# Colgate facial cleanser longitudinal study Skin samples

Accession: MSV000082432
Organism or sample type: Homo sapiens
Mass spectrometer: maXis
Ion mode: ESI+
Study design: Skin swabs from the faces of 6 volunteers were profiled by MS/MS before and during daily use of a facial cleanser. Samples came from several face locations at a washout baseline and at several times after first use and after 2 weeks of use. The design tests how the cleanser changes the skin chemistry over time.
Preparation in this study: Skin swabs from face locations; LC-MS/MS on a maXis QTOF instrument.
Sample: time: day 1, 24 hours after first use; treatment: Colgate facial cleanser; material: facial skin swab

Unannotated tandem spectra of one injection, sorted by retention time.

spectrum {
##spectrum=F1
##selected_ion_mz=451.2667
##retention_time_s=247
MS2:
111.0768[14]
171.0758[10]
249.1301[13]
277.1526[13]
309.1738[14]
352.1762[10]
378.2172[10]
406.3058[10]
449.2497[81]
451.2717[100]
}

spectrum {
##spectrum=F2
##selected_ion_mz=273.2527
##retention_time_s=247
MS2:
90.0541[17]
141.0908[12]
156.1220[5]
211.1307[12]
212.1984[100]
231.0539[10]
249.0641[19]
271.2020[9]
273.2504[76]
}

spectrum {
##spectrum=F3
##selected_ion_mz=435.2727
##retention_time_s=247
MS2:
101.0611[8]
137.1015[9]
163.0778[7]
181.0532[8]
193.0850[8]
377.2282[8]
419.2437[13]
433.2205[11]
433.2452[9]
435.2733[100]
}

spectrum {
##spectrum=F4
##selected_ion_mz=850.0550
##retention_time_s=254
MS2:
161.0585[8]
227.9254[9]
297.1943[6]
543.9628[7]
563.9726[7]
583.9752[7]
675.9799[13]
808.0006[100]
809.0032[9]
850.0556[28]
}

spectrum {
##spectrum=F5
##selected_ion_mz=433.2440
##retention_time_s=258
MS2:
189.1143[15]
217.1373[18]
227.1286[63]
245.1397[90]
249.1501[14]
397.2107[23]
415.2395[32]
416.2350[20]
431.2418[18]
433.2500[100]
}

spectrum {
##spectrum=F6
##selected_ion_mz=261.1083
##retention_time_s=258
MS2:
109.0988[11]
175.1064[12]
175.9962[9]
182.1300[10]
192.1381[17]
195.0348[11]
207.1791[10]
220.8825[12]
257.9899[8]
261.1066[100]
}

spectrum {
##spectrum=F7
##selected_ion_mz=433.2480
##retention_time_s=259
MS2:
97.1048[19]
171.1013[26]
189.1152[36]
227.1248[96]
228.1407[26]
245.1365[100]
399.2263[23]
415.2324[91]
416.2369[21]
433.2529[34]
}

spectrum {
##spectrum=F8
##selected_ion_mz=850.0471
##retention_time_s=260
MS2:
167.0679[9]
207.0657[9]
236.9550[8]
245.9307[11]
339.9453[11]
451.9551[10]
808.0046[100]
808.9985[18]
809.0463[8]
850.0509[47]
}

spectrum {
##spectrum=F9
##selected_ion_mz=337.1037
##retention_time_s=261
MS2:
167.0988[30]
183.1207[16]
273.1454[15]
300.1971[24]
303.1552[23]
311.1382[25]
317.2101[15]
318.2123[24]
335.2170[19]
337.1077[100]
}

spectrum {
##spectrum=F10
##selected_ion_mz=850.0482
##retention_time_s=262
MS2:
193.0862[10]
207.0645[24]
223.0689[11]
248.9227[12]
319.9375[17]
563.9673[12]
675.9929[13]
808.0002[100]
809.0107[38]
850.0491[51]
}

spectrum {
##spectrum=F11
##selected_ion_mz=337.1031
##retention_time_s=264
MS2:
93.0683[12]
157.0883[11]
199.1449[11]
225.1545[11]
227.1667[11]
282.2628[12]
320.2205[13]
335.1984[16]
335.2252[26]
337.0997[100]
}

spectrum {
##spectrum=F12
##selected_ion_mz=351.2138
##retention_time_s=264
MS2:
105.0660[8]
127.0787[10]
173.1223[8]
175.1070[10]
204.1425[9]
225.1024[11]
334.2693[9]
335.2148[9]
349.1971[23]
351.2115[100]
}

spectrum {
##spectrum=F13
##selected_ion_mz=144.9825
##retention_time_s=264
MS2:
121.9660[60]
126.0993[19]
144.9852[100]
}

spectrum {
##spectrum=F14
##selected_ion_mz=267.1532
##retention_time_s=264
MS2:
97.0626[55]
111.0756[61]
133.0300[78]
181.1178[72]
209.1144[75]
226.0432[62]
251.1619[91]
251.2434[88]
260.1248[100]
}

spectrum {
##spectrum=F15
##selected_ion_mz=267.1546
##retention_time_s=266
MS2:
95.0864[91]
111.0465[75]
139.0832[73]
179.1148[65]
217.0940[86]
220.1731[100]
240.0810[91]
241.1082[75]
249.1766[73]
249.2220[57]
}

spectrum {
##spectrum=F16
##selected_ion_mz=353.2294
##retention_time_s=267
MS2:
111.0428[17]
228.1900[13]
237.2086[14]
275.2013[11]
277.0923[11]
334.2088[17]
335.2285[15]
351.1636[14]
351.2101[95]
353.2332[100]
}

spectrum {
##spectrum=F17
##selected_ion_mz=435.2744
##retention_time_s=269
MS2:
113.0587[12]
185.1253[14]
187.1503[12]
189.1258[19]
249.1569[13]
319.1156[11]
417.2677[11]
433.2224[35]
433.2570[45]
435.2789[100]
}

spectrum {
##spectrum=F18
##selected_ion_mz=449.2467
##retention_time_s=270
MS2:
83.0874[68]
208.1399[55]
229.1695[62]
242.1475[75]
245.1394[55]
259.1621[100]
347.1751[53]
415.2429[75]
430.2540[75]
447.2790[66]
}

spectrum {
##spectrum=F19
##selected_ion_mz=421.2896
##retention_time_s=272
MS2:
167.1194[7]
171.0995[5]
207.0862[5]
218.1204[5]
319.2074[7]
402.2350[5]
403.2744[17]
419.2378[5]
419.3129[5]
421.2950[100]
}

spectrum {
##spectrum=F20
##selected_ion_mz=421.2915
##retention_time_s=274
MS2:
145.0501[15]
167.0717[29]
177.0933[15]
206.0798[14]
237.1154[18]
240.2292[61]
404.1077[15]
419.2244[19]
419.2679[35]
421.2859[100]
}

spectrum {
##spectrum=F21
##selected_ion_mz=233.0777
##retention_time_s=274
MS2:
209.1390[10]
233.0776[100]
}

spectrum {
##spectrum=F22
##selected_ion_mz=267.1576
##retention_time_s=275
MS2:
91.0565[12]
97.1022[10]
149.1000[9]
185.1080[9]
214.1405[8]
232.1331[9]
233.1793[11]
251.2046[9]
251.2364[11]
267.1559[100]
}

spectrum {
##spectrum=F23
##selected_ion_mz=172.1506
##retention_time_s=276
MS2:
108.0927[18]
114.0931[62]
128.1073[100]
140.0999[14]
142.1249[66]
144.1168[37]
154.1178[36]
156.1310[13]
156.8563[16]
168.1379[16]
}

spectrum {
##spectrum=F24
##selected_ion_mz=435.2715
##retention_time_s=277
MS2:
107.0814[12]
205.0256[10]
217.1920[11]
245.1383[30]
267.0946[13]
295.1915[9]
328.2603[13]
433.2416[14]
433.2775[12]
435.2676[100]
}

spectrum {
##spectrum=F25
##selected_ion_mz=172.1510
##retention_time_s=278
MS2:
114.0943[21]
128.1077[100]
128.9731[4]
129.1156[50]
142.1257[22]
149.9391[20]
155.1058[18]
156.1328[34]
161.1254[43]
172.1499[32]
}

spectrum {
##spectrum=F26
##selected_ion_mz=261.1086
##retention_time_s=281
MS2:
124.1171[55]
135.1177[94]
142.0804[67]
173.0947[64]
242.1863[100]
259.2812[19]
}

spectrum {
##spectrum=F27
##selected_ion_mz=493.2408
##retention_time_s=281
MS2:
133.0847[16]
143.1051[23]
151.0693[16]
163.1072[13]
184.0702[12]
251.1587[15]
265.1423[15]
457.2294[14]
491.2971[42]
493.2403[100]
}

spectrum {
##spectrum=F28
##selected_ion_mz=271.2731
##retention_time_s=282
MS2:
125.0998[4]
143.0789[4]
183.1773[5]
225.1064[4]
235.2079[5]
240.2273[70]
241.2304[5]
254.2422[6]
255.2359[5]
271.2699[100]
}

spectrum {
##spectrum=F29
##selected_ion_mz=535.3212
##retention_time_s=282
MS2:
147.0440[16]
167.0752[18]
183.1360[16]
184.0758[30]
221.1461[18]
335.1799[19]
518.3176[26]
533.1695[20]
533.3051[52]
535.3214[100]
}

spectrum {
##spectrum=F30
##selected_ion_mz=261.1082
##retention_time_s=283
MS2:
161.1268[15]
171.0990[6]
184.0753[14]
185.1263[15]
200.1488[18]
245.1501[12]
261.1098[100]
}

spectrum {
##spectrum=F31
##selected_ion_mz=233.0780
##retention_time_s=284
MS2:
173.0911[5]
233.0791[100]
}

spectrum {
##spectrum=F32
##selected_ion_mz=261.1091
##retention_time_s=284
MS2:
109.0592[89]
159.0319[100]
207.1332[25]
219.0621[68]
227.1588[61]
}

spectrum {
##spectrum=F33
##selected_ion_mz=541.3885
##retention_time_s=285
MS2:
175.1322[40]
176.1414[37]
181.0421[37]
185.0795[47]
229.1424[34]
250.9128[36]
291.2177[59]
353.1497[34]
539.2784[36]
541.3882[100]
}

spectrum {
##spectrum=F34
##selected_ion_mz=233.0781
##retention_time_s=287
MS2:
112.9654[13]
233.0804[100]
}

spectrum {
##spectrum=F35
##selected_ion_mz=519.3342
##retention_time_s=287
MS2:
123.0430[16]
148.1057[17]
207.1067[16]
224.1333[18]
251.1276[18]
301.1735[16]
330.1155[15]
503.3201[16]
517.2823[25]
519.3312[100]
}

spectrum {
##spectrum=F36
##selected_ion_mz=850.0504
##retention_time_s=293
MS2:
183.0983[9]
227.9276[7]
273.2554[10]
319.9274[7]
438.2172[7]
523.9581[11]
543.9569[13]
675.9822[10]
808.0052[100]
809.0198[29]
}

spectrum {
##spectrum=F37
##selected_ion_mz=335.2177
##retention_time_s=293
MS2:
133.1008[5]
167.0987[7]
223.0907[4]
245.1282[4]
273.1809[5]
317.1625[10]
317.2116[10]
333.1630[6]
333.2026[12]
335.2224[100]
}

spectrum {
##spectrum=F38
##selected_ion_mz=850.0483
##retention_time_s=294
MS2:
267.1605[7]
347.0070[7]
383.1503[7]
451.9495[8]
655.9707[12]
675.9810[16]
694.0252[7]
807.9970[100]
809.0034[14]
850.0507[34]
}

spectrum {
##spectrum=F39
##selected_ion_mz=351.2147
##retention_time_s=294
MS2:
119.0789[18]
123.0804[12]
137.0940[17]
217.0342[11]
217.1429[12]
285.1642[12]
291.1622[14]
335.1781[12]
349.2035[29]
351.2109[100]
}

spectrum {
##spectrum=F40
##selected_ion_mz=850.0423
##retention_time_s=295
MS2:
291.0995[6]
316.2821[12]
348.9631[7]
536.3298[6]
675.9805[12]
808.0040[100]
808.9886[8]
809.9869[6]
810.0239[7]
850.0413[25]
}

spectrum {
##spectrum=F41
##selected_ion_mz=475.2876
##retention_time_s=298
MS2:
163.1461[9]
228.1319[9]
247.2010[8]
317.1751[24]
377.2726[9]
419.2154[7]
456.3084[11]
457.2730[8]
473.2374[13]
475.2817[100]
}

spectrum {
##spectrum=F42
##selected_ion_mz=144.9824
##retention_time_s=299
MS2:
121.9671[33]
122.0715[3]
131.9597[15]
144.9859[100]
}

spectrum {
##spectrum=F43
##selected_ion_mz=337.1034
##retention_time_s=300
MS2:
102.0604[12]
113.0598[9]
151.1124[12]
155.0641[10]
184.0630[15]
265.1472[11]
291.1894[10]
335.2243[42]
335.3039[14]
337.1078[100]
}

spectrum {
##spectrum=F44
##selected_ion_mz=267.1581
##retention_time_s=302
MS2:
146.0984[9]
177.0951[23]
209.1933[13]
217.0770[17]
249.0896[12]
249.1873[14]
251.2390[3]
267.1548[100]
}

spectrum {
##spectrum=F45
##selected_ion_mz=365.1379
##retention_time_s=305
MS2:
87.0427[56]
109.0592[59]
155.1064[59]
167.0685[67]
265.1778[61]
319.1472[79]
320.2140[66]
348.2090[67]
363.1745[59]
363.2270[100]
}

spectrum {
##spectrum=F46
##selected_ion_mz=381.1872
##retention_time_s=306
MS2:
111.0817[3]
165.1244[3]
195.1366[3]
309.1676[9]
333.2409[3]
337.0988[3]
361.2412[3]
376.2083[2]
379.2194[3]
381.1873[100]
}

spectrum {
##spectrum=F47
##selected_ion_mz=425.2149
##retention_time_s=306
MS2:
121.0608[7]
127.1092[7]
197.0830[5]
279.2319[7]
331.1040[5]
349.1357[5]
353.1879[14]
407.2437[6]
423.2379[10]
425.2176[100]
}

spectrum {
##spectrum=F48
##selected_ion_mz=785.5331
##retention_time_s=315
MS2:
268.2647[100]
269.2704[18]
371.3281[79]
372.3346[14]
783.4409[2]
}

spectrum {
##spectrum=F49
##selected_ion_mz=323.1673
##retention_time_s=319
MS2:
95.0610[44]
99.0414[34]
107.0516[40]
177.0956[69]
202.0904[31]
251.1286[39]
262.0741[30]
285.1863[29]
321.1564[100]
321.2077[47]
}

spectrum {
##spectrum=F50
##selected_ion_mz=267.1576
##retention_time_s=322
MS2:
99.0390[14]
119.0873[74]
131.0845[83]
133.0808[59]
167.1058[100]
179.0997[74]
184.1061[90]
207.1727[49]
244.0849[55]
249.1874[44]
}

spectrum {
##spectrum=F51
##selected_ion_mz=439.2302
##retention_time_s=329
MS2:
219.1374[6]
259.1753[6]
351.1476[18]
352.1520[8]
367.2144[12]
374.1688[5]
395.2396[5]
421.3233[5]
437.2415[6]
439.2307[100]
}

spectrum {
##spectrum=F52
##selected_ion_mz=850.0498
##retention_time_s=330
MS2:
143.0448[5]
245.9313[6]
300.2864[6]
411.9439[4]
451.9510[12]
543.9706[7]
675.9822[11]
808.0017[100]
809.0067[13]
850.0463[25]
}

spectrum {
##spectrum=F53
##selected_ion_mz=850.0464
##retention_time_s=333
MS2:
184.0826[8]
319.9348[11]
411.9328[8]
431.9405[12]
583.9814[8]
675.9730[7]
808.0000[100]
808.9893[16]
848.4957[7]
850.0457[50]
}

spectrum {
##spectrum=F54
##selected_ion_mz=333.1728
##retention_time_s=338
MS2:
93.0730[26]
95.0871[15]
121.1043[14]
129.0554[16]
161.1430[22]
253.2140[100]
273.1854[21]
276.0908[13]
313.3453[22]
315.1889[21]
}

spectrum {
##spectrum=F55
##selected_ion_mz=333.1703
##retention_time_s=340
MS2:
149.0601[100]
161.1414[65]
167.0644[62]
171.1392[61]
195.1256[66]
219.2015[55]
253.2105[82]
254.2207[64]
314.3083[69]
331.1920[84]
}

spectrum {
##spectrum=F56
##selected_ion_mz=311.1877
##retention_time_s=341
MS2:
99.1203[8]
109.1043[8]
125.0923[7]
129.0535[9]
193.1237[5]
201.1636[6]
233.1851[5]
275.0924[5]
293.2091[100]
294.2157[22]
}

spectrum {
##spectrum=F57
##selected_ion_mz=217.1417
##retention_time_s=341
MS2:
216.0950[40]
217.1059[100]
217.1396[56]
217.1715[18]
217.1991[16]
}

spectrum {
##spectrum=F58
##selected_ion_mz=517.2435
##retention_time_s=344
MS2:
118.0847[5]
128.0631[6]
184.0695[5]
283.1721[11]
313.2575[7]
397.2952[9]
437.3502[48]
438.3534[9]
515.3598[8]
517.2457[100]
}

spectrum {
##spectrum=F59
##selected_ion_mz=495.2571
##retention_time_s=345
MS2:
83.0467[3]
93.0728[3]
99.0474[3]
184.0745[51]
313.2712[3]
415.3023[100]
416.3058[23]
425.2413[3]
487.8163[3]
493.2698[3]
}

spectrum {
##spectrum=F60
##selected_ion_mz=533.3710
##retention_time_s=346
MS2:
143.1087[6]
173.0937[5]
238.1224[6]
345.1574[5]
363.2883[12]
437.3390[10]
454.3748[33]
531.2458[5]
531.3538[7]
533.3671[100]
}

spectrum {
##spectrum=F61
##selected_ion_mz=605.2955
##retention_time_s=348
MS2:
107.0728[8]
177.1055[7]
199.2069[7]
255.1830[6]
275.2516[7]
485.3420[12]
525.4033[64]
526.4088[15]
603.3833[7]
605.2953[100]
}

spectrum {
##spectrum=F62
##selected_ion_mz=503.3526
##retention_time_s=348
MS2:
85.0260[22]
123.0518[32]
164.1553[28]
205.1306[20]
247.1808[28]
345.3309[24]
364.2420[22]
487.3602[21]
501.3248[30]
503.3571[100]
}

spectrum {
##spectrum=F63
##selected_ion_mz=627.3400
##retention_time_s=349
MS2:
133.0601[16]
155.1046[17]
193.1510[16]
205.1565[17]
275.2572[32]
337.1116[20]
355.2245[25]
441.3186[18]
547.3831[100]
548.3738[16]
}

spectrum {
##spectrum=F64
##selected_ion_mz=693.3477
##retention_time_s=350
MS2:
173.1001[5]
297.1902[4]
337.1030[6]
341.2542[4]
351.2288[4]
399.1825[6]
573.4059[19]
574.3946[5]
613.4673[11]
693.3519[100]
}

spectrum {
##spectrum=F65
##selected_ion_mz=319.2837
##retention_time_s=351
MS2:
89.0578[49]
97.1014[23]
123.0472[24]
133.0827[23]
134.0880[12]
151.0947[100]
152.1003[12]
224.1378[15]
253.2180[12]
299.2491[15]
}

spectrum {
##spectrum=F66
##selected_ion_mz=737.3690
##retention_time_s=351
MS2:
93.0741[19]
143.0937[18]
341.2623[56]
342.2676[29]
367.1942[16]
369.2455[17]
443.2042[55]
444.2572[17]
657.4818[68]
737.3797[100]
}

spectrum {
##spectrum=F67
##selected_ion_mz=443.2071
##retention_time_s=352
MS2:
99.0431[24]
139.0804[5]
195.1219[38]
239.1850[5]
269.1447[7]
313.1699[7]
363.3084[100]
364.3140[26]
441.3493[6]
443.2045[92]
}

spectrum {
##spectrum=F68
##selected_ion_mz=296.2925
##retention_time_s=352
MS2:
101.0605[26]
196.1242[31]
219.2095[25]
238.1850[25]
239.2086[22]
251.2309[22]
259.1613[24]
259.2166[33]
277.2166[42]
296.2913[100]
}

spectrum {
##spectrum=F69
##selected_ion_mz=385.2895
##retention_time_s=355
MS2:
85.0233[13]
111.0817[9]
121.1022[10]
132.1066[12]
133.0650[10]
159.1396[9]
169.1243[12]
237.1469[10]
252.1308[14]
385.2902[100]
}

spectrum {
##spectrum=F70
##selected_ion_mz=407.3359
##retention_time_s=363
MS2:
85.0262[13]
89.0593[23]
133.0861[27]
134.0898[13]
169.1972[14]
177.1129[14]
239.1476[32]
257.2512[17]
405.2670[32]
407.3314[100]
}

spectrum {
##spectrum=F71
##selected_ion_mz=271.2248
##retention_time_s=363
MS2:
101.0538[19]
109.1047[25]
121.0992[29]
143.1026[18]
217.1933[35]
237.2167[36]
247.0577[17]
253.2224[24]
254.2521[33]
255.2344[100]
}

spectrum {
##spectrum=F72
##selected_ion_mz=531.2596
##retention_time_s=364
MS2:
133.0871[12]
177.1146[8]
193.0819[8]
257.2465[15]
283.1744[20]
301.2745[9]
411.3136[10]
451.3632[72]
452.3556[20]
531.2585[100]
}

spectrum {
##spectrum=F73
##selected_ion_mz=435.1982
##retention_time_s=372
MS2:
122.1026[2]
159.1130[1]
163.1059[1]
174.0538[1]
184.0695[2]
251.1988[2]
324.2633[2]
355.2877[3]
363.1826[12]
435.2026[100]
}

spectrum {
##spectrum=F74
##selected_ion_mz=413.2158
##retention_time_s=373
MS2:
113.0605[100]
114.0602[4]
118.0897[5]
151.0957[5]
179.1532[5]
181.1262[5]
283.1581[18]
333.3094[5]
411.2095[4]
413.2136[10]
}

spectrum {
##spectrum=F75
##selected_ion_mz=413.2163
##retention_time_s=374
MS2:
91.0524[9]
97.0624[13]
113.0591[100]
168.0974[13]
195.1790[9]
283.1511[13]
284.1507[14]
352.3300[11]
355.2566[12]
367.2943[11]
}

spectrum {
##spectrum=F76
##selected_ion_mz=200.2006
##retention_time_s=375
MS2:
103.0738[100]
}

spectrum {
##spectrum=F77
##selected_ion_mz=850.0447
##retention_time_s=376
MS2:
197.0873[5]
254.9780[8]
543.9594[9]
549.3058[6]
675.9793[8]
695.9886[6]
807.9998[100]
809.0092[24]
848.4872[6]
850.0424[42]
}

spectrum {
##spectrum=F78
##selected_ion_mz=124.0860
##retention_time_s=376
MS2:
123.1174[9]
123.9654[9]
124.0334[26]
124.0845[100]
}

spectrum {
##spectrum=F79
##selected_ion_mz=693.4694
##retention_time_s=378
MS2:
177.1309[8]
184.0774[8]
219.1301[9]
265.1655[8]
291.2413[7]
305.1371[9]
305.2180[8]
423.1974[20]
691.4462[25]
693.4647[100]
}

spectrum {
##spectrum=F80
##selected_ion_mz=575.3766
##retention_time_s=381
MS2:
113.0566[5]
141.0960[5]
193.1590[4]
209.1195[5]
249.0349[4]
312.2272[5]
325.2896[4]
573.3447[6]
573.4103[6]
575.3766[100]
}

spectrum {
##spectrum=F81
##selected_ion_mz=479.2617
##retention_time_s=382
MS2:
158.1177[3]
203.1316[3]
289.2079[3]
291.1853[3]
297.1622[2]
399.3074[100]
400.3096[25]
401.3126[5]
407.1920[3]
408.2129[3]
}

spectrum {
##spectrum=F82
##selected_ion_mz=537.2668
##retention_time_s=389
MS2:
99.0801[3]
177.1072[5]
241.1505[3]
257.2432[4]
390.2936[3]
408.2261[4]
465.2344[11]
534.3371[8]
535.3440[7]
537.2659[100]
}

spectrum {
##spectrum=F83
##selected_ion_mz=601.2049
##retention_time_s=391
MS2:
231.0605[3]
233.0789[18]
277.2206[3]
329.2147[3]
381.0940[11]
382.1041[6]
479.1731[5]
495.3396[3]
599.3466[4]
601.2055[100]
}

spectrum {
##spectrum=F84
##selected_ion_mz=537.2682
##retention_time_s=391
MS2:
133.0852[14]
155.1011[13]
233.0648[14]
321.2762[14]
351.1701[13]
522.3458[12]
534.3535[17]
535.3459[12]
535.3809[17]
537.2660[100]
}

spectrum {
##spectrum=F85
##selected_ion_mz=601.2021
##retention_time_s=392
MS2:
109.0673[18]
117.0573[16]
233.0812[100]
275.2081[19]
381.0952[74]
404.3641[16]
479.1719[55]
598.4490[21]
599.3435[48]
599.4355[20]
}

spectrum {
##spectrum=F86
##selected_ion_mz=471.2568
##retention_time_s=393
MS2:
107.0866[12]
113.0596[100]
114.0616[11]
213.2335[7]
223.1704[7]
283.1536[23]
451.3083[7]
455.3491[7]
469.3168[19]
469.3543[12]
}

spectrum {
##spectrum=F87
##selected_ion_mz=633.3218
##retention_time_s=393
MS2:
221.1324[1]
513.3772[5]
514.3852[1]
515.3777[1]
553.3916[1]
553.4343[2]
554.4434[1]
630.4160[1]
631.4327[2]
633.3256[100]
}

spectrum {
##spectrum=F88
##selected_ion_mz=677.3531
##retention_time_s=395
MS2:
297.2361[2]
325.2715[1]
469.3618[1]
557.4026[9]
558.4063[3]
576.4255[2]
597.4553[7]
598.4553[3]
675.4051[1]
677.3495[100]
}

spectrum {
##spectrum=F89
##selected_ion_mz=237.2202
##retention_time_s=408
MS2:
95.0834[100]
115.0929[53]
123.1145[50]
127.1116[63]
161.1261[31]
163.1451[23]
177.1565[38]
215.1810[37]
219.2002[66]
}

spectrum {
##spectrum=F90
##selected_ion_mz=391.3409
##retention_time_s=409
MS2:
89.0549[15]
133.0832[26]
167.0364[19]
195.1224[100]
215.0575[17]
255.1677[18]
280.1124[18]
389.2566[21]
389.3248[19]
391.3371[85]
}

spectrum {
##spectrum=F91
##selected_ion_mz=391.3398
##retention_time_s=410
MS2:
89.0590[59]
109.0640[31]
125.0952[31]
177.1102[45]
178.1213[26]
195.1261[100]
223.1709[22]
275.2128[23]
333.3015[26]
375.2854[29]
}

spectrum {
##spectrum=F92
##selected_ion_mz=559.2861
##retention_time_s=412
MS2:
89.0597[2]
149.1304[1]
195.0584[1]
391.2786[1]
419.2882[1]
439.3362[3]
479.3258[2]
479.3952[2]
480.3967[1]
559.2868[100]
}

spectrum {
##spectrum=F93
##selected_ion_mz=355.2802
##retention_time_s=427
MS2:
90.0524[26]
99.0641[22]
197.0772[24]
246.2340[22]
254.0958[20]
303.3076[23]
331.2956[51]
338.3333[41]
353.2708[32]
355.2775[100]
}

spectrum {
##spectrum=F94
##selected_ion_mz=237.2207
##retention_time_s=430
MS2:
97.0983[10]
99.0827[5]
107.0834[6]
109.1005[7]
123.1171[13]
133.9279[6]
192.1935[12]
208.0877[7]
219.2132[18]
237.2186[100]
}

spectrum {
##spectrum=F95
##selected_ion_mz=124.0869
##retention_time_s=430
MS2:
123.0881[7]
124.0382[14]
124.0874[100]
}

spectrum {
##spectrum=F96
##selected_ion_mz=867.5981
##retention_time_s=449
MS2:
133.0853[1]
424.2948[1]
481.3601[1]
863.6869[1]
864.5675[1]
864.6403[2]
865.4897[1]
865.5471[2]
865.6563[1]
867.6031[100]
}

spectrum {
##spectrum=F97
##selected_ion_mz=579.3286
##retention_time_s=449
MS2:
180.9897[26]
216.9931[25]
234.9992[35]
237.0504[25]
244.9864[24]
262.9955[100]
319.0585[16]
449.1972[42]
505.2551[26]
579.3342[55]
}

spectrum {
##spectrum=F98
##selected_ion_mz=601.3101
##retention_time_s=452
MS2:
151.1142[18]
205.1261[19]
231.1772[18]
259.0382[24]
315.0931[27]
327.1891[20]
499.2538[17]
543.3994[20]
599.4851[26]
601.3177[100]
}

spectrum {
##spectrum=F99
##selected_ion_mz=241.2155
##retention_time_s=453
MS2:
95.0801[27]
97.0979[30]
111.0790[17]
111.1142[44]
135.1093[17]
187.1503[18]
191.1770[55]
195.1718[15]
209.1887[93]
241.2183[100]
}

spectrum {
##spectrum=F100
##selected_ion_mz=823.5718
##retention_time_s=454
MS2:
250.1484[9]
301.2928[10]
317.0510[10]
377.2386[9]
389.1810[9]
429.3687[11]
475.3639[11]
672.9435[9]
821.5475[18]
823.5807[100]
}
